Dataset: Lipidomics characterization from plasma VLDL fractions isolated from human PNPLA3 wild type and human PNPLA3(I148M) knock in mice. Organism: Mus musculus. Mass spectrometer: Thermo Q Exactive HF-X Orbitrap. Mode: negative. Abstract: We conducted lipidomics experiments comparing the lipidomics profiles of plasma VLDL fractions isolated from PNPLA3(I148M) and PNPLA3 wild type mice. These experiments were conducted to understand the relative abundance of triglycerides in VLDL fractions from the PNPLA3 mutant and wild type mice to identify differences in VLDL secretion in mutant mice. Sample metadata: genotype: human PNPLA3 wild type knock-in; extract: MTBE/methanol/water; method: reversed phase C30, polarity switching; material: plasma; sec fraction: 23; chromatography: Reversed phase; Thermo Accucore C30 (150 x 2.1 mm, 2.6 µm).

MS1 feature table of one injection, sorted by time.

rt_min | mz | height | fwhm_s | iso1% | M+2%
19.89 | 514.9217 | 5.7e4 | 4 | - | -
19.89 | 713.6206 | 5.5e4 | 8 | - | -
19.91 | 278.1109 | 1.1e5 | 31 | - | -
19.91 | 793.6300 | 6.4e4 | 4 | - | -
19.91 | 385.1344 | 5.7e4 | 4 | - | -
19.92 | 294.9823 | 2.4e5 | 266 | - | -
19.92 | 203.0206 | 7.9e4 | 33 | - | -
19.94 | 567.5366 | 1.2e5 | 61 | - | -
19.94 | 212.9106 | 8.8e4 | 42 | - | -
19.94 | 228.9637 | 6.6e4 | 10 | - | -
19.95 | 248.8300 | 1.2e5 | 58 | - | -
19.95 | 731.6229 | 1.0e5 | 52 | - | -
19.95 | 608.8461 | 8.9e4 | 17 | - | -
19.95 | 400.1084 | 6.7e4 | 18 | - | -
19.95 | 1011.8714 | 6.1e4 | 15 | - | -
19.97 | 292.0904 | 8.5e4 | 30 | - | -
19.97 | 346.9974 | 7.8e4 | 20 | - | -
19.97 | 429.1354 | 5.8e4 | 6 | - | -
19.98 | 656.8851 | 6.8e4 | 5 | - | -
19.98 | 227.1151 | 5.7e4 | 7 | - | -
20.00 | 385.9391 | 1.1e5 | 24 | - | -
20.00 | 514.8942 | 7.8e4 | 26 | - | -
20.00 | 257.1254 | 7.1e4 | 20 | - | -
20.00 | 427.1066 | 5.1e4 | 6 | - | -
20.01 | 425.4003 | 1.0e5 | 38 | - | -
20.01 | 852.9646 | 7.6e4 | 15 | - | -
20.01 | 612.5641 | 6.3e4 | 12 | - | -
20.01 | 586.8374 | 6.0e4 | 6 | - | -
20.01 | 466.9446 | 5.8e4 | 4 | - | -
20.03 | 208.0725 | 9.7e4 | 4 | - | -
20.03 | 840.9457 | 8.4e4 | 22 | - | -
20.03 | 315.1424 | 7.4e4 | 4 | - | -
20.04 | 537.5260 | 2.0e5 | 66 | 41 | -
20.04 | 245.9888 | 7.5e4 | 10 | - | -
20.04 | 342.0529 | 6.1e4 | 6 | - | -
20.05 | 224.8179 | 1.4e5 | 32 | - | -
20.05 | 225.8969 | 1.0e5 | 26 | - | -
20.05 | 344.0910 | 8.0e4 | 24 | - | -
20.05 | 492.8557 | 7.4e4 | 7 | - | -
20.05 | 400.1085 | 7.1e4 | 27 | - | -
20.05 | 550.9450 | 5.9e4 | 6 | - | -
20.07 | 352.8541 | 9.9e4 | 4 | - | -
20.07 | 375.1642 | 9.2e4 | 25 | - | -
20.08 | 331.1130 | 8.5e4 | 13 | - | -
20.08 | 229.1086 | 7.6e4 | 7 | - | -
20.08 | 456.8979 | 7.1e4 | 6 | - | -
20.08 | 231.0486 | 6.4e4 | 9 | - | -
20.12 | 367.9068 | 9.8e4 | 17 | - | -
20.12 | 294.1792 | 9.3e4 | 16 | - | -
20.12 | 593.5884 | 8.0e4 | 35 | - | -
20.12 | 442.8947 | 7.7e4 | 19 | - | -
20.12 | 397.3688 | 5.9e4 | 17 | - | -
20.13 | 467.9480 | 1.2e5 | 11 | - | -
20.13 | 264.9344 | 1.1e5 | 59 | - | -
20.13 | 371.1686 | 7.5e4 | 10 | - | -
20.13 | 384.0837 | 7.2e4 | 27 | - | -
20.13 | 489.9304 | 4.9e4 | 7 | - | -
20.14 | 228.9637 | 8.1e4 | 5 | - | -
20.14 | 511.4738 | 7.8e4 | 9 | - | -
20.14 | 594.9640 | 6.7e4 | 8 | - | -
20.14 | 334.0263 | 6.2e4 | 5 | - | -
20.16 | 204.9698 | 6.8e4 | 13 | - | -
20.16 | 471.1470 | 4.9e4 | 8 | - | -
20.17 | 471.9430 | 6.0e4 | 12 | - | -
20.19 | 247.0940 | 7.6e4 | 18 | - | -
20.19 | 743.5951 | 6.5e4 | 15 | - | -
20.20 | 498.7852 | 2.2e5 | 6 | - | -
20.20 | 356.9013 | 8.8e4 | 13 | - | -
20.20 | 245.9890 | 6.7e4 | 6 | - | -
20.20 | 212.9877 | 6.7e4 | 27 | - | -
20.20 | 524.5139 | 6.4e4 | 15 | - | -
20.20 | 264.0948 | 5.8e4 | 11 | - | -
20.22 | 329.1585 | 1.3e5 | 201 | - | -
20.22 | 455.4115 | 9.5e4 | 91 | - | -
20.22 | 568.8925 | 8.6e4 | 28 | - | -
20.22 | 285.9090 | 8.1e4 | 5 | - | -
20.23 | 225.8970 | 1.0e5 | 26 | - | -
20.25 | 510.4973 | 6.2e4 | 7 | - | -
20.26 | 838.9494 | 1.0e5 | 17 | - | -
20.26 | 608.8463 | 9.8e4 | 12 | - | -
20.26 | 566.5608 | 6.9e4 | 11 | - | -
20.28 | 269.1401 | 6.8e4 | 5 | - | -
20.29 | 362.8760 | 1.0e5 | 137 | - | -
20.31 | 314.1090 | 1.0e5 | 27 | - | -
20.31 | 262.9897 | 9.0e4 | 44 | - | -
20.31 | 344.0911 | 8.4e4 | 22 | - | -
20.31 | 743.5958 | 8.0e4 | 19 | - | -
20.31 | 588.8350 | 7.7e4 | 22 | - | -
20.31 | 341.1586 | 7.2e4 | 11 | - | -
20.31 | 203.0205 | 6.9e4 | 15 | - | -
20.31 | 245.9890 | 6.3e4 | 4 | - | -
20.31 | 207.9308 | 5.4e4 | 13 | - | -
20.32 | 227.9816 | 5.8e4 | 8 | - | -
20.32 | 505.9038 | 5.3e4 | 5 | - | -
20.34 | 248.9493 | 2.5e5 | 21 | - | -
20.34 | 852.9644 | 1.1e5 | 6 | - | -
20.34 | 508.8936 | 8.0e4 | 7 | - | -
20.34 | 472.9120 | 7.2e4 | 9 | - | -
20.34 | 552.5451 | 5.8e4 | 8 | - | -
20.35 | 348.8699 | 2.1e5 | 16 | - | -
20.37 | 371.1686 | 9.8e4 | 4 | - | -
20.37 | 594.9647 | 8.9e4 | 6 | - | -
20.37 | 294.1793 | 8.3e4 | 21 | - | -
20.37 | 313.0467 | 8.2e4 | 4 | - | -
20.37 | 538.9265 | 7.3e4 | 19 | - | -
20.37 | 482.4666 | 5.2e4 | 10 | - | -
20.38 | 249.1169 | 1.0e5 | 33 | - | -
20.38 | 621.6193 | 8.2e4 | 5 | - | -
20.38 | 383.1189 | 6.9e4 | 5 | - | -
20.40 | 262.0750 | 1.2e5 | 20 | - | -
20.41 | 228.9814 | 6.7e4 | 16 | - | -
20.41 | 623.5996 | 5.9e4 | 7 | - | -
20.42 | 421.9427 | 7.7e4 | 12 | - | -
20.42 | 399.1501 | 7.0e4 | 11 | - | -
20.42 | 376.9043 | 6.1e4 | 9 | - | -
20.44 | 266.9105 | 9.4e4 | 56 | - | -
20.44 | 719.5865 | 7.5e4 | 13 | - | -
20.46 | 551.5416 | 1.7e5 | 71 | - | -
20.46 | 511.4739 | 9.0e4 | 16 | - | -
20.46 | 236.9298 | 9.0e4 | 14 | - | -
20.46 | 243.1028 | 8.3e4 | 16 | - | -
20.46 | 362.9415 | 7.4e4 | 19 | - | -
20.47 | 640.5953 | 9.5e4 | 29 | - | -
20.47 | 507.8764 | 8.4e4 | 8 | - | -
20.47 | 285.9093 | 7.9e4 | 14 | - | -
20.47 | 854.9616 | 7.0e4 | 7 | - | -
20.47 | 584.8414 | 6.9e4 | 10 | - | -
20.49 | 667.6246 | 1.1e5 | 14 | - | -
20.49 | 386.1300 | 1.1e5 | 31 | - | -
20.49 | 439.8890 | 9.7e4 | 30 | - | -
20.49 | 508.8943 | 7.4e4 | 3 | - | -
20.49 | 301.5248 | 7.1e4 | 14 | - | -
20.50 | 490.8584 | 9.0e4 | 8 | - | -
20.50 | 510.8824 | 8.0e4 | 14 | - | -
20.50 | 208.0725 | 7.3e4 | 15 | - | -
20.50 | 472.9124 | 6.0e4 | 7 | - | -
20.51 | 486.9522 | 9.0e4 | 25 | - | -
20.51 | 597.5459 | 8.4e4 | 28 | - | -
20.53 | 224.8213 | 1.6e5 | 34 | - | -
20.53 | 995.8804 | 1.3e5 | 7 | - | -
20.53 | 539.5052 | 7.9e4 | 4 | - | -
20.55 | 250.9806 | 1.6e5 | 18 | - | -
20.55 | 588.8351 | 1.0e5 | 7 | - | -
20.55 | 505.9036 | 7.2e4 | 7 | - | -
20.56 | 243.0604 | 1.0e5 | 23 | - | -
20.56 | 798.6071 | 9.3e4 | 15 | - | -
20.56 | 607.6047 | 7.7e4 | 14 | - | -
20.56 | 713.6208 | 6.5e4 | 8 | - | -
20.57 | 814.6020 | 1.3e5 | 22 | - | -
20.57 | 719.5869 | 7.6e4 | 9 | - | -
20.59 | 584.9059 | 1.1e5 | 15 | - | -
20.59 | 508.8943 | 9.1e4 | 10 | - | -
20.59 | 300.9764 | 6.2e4 | 6 | - | -
20.60 | 248.7294 | 1.1e5 | 34 | - | -
20.60 | 237.0877 | 5.2e4 | 6 | - | -
20.62 | 249.2139 | 8.4e4 | 30 | - | -
20.63 | 278.1109 | 1.3e5 | 55 | - | -
20.63 | 485.1617 | 7.7e4 | 24 | - | -
20.65 | 854.9616 | 9.8e4 | 11 | - | -
20.66 | 618.8680 | 1.2e5 | 10 | - | -
20.66 | 427.1564 | 9.6e4 | 30 | - | -
20.66 | 536.9288 | 8.8e4 | 16 | - | -
20.68 | 492.8561 | 9.7e4 | 33 | - | -
20.69 | 248.8268 | 1.2e5 | 21 | - | -
20.69 | 372.1268 | 8.4e4 | 14 | - | -
20.69 | 696.6590 | 8.3e4 | 8 | - | -
20.69 | 276.1039 | 7.6e4 | 17 | - | -
20.69 | 471.1463 | 7.4e4 | 13 | - | -
20.71 | 250.1589 | 8.9e4 | 26 | - | -
20.71 | 548.8828 | 7.8e4 | 24 | - | -
20.74 | 367.9069 | 1.3e5 | 14 | - | -
20.74 | 292.0905 | 1.2e5 | 35 | - | -
20.75 | 219.0983 | 9.1e4 | 45 | - | -
20.75 | 594.9635 | 8.5e4 | 18 | - | -
20.75 | 539.5056 | 8.3e4 | 10 | - | -
20.75 | 534.9301 | 6.0e4 | 10 | - | -
20.77 | 344.0909 | 9.9e4 | 11 | - | -
20.77 | 508.8686 | 8.6e4 | 17 | - | -
20.77 | 566.5602 | 8.1e4 | 7 | - | -
20.77 | 702.5876 | 8.1e4 | 17 | - | -
20.77 | 724.8746 | 8.1e4 | 12 | - | -
20.77 | 238.0078 | 6.8e4 | 16 | - | -
20.77 | 474.9073 | 6.6e4 | 7 | - | -
20.78 | 498.7847 | 1.5e5 | 11 | - | -
20.78 | 736.5860 | 1.4e5 | 26 | - | -
20.78 | 486.9521 | 9.9e4 | 19 | - | -
20.78 | 315.1425 | 8.8e4 | 10 | - | -
20.78 | 257.1254 | 7.8e4 | 27 | - | -
20.78 | 300.9763 | 7.8e4 | 6 | - | -
20.79 | 483.4428 | 1.0e5 | 29 | - | -
20.79 | 552.5455 | 7.0e4 | 10 | - | -
20.81 | 224.8188 | 1.4e5 | 18 | - | -
20.81 | 285.9674 | 9.0e4 | 25 | - | -
20.81 | 621.6196 | 7.3e4 | 5 | - | -
20.82 | 484.9549 | 1.6e5 | 13 | - | -
20.82 | 514.8939 | 1.3e5 | 31 | - | -
20.82 | 506.8725 | 1.2e5 | 23 | - | -
20.82 | 494.8532 | 1.1e5 | 20 | - | -
20.82 | 399.1502 | 8.9e4 | 15 | - | -
20.82 | 504.8778 | 7.2e4 | 16 | - | -
